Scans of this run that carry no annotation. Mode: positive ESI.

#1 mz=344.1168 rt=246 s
50.9577 (3), 81.0699 (3), 83.0861 (3), 89.0602 (4), 95.0854 (4), 118.0983 (4), 133.0855 (4), 191.8015 (4), 219.8627 (4), 313.0375 (4), 321.1009 (100), 322.1029 (13), 327.1990 (5), 339.1112 (18)

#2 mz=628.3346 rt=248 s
55.0548 (3), 83.0493 (6), 150.0776 (9), 174.0776 (14), 192.0882 (12), 284.1865 (14), 285.1895 (2), 302.1970 (100), 303.2004 (18), 628.3337 (19)

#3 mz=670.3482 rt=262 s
120.0796 (6), 127.0440 (5), 150.0781 (8), 174.0773 (33), 192.0873 (11), 205.2628 (6), 284.1867 (31), 302.1973 (100), 303.2006 (24), 485.1489 (7), 512.6119 (7), 538.0554 (7), 620.1571 (7), 670.3450 (12)

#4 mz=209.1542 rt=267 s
84.9599 (100), 102.9704 (20), 120.9812 (5), 125.9863 (20), 139.1230 (3), 143.9969 (43), 149.0597 (7), 150.0663 (33), 162.0075 (4), 166.1171 (2), 167.1544 (3), 168.0768 (22), 192.1015 (3), 209.1537 (47)

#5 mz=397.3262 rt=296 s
65.8946 (5), 69.0451 (6), 80.9480 (7), 88.9196 (6), 133.0647 (11), 379.3131 (100), 380.3171 (48), 397.3257 (44)

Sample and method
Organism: Mus musculus
Mass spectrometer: Q Exactive
Study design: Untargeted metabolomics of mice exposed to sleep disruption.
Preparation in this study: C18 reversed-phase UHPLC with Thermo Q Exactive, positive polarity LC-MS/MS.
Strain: C57BL/6N
Treatment: sleep disruption (group not specified)
Method: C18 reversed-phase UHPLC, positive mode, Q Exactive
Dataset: ONR MouseStudy
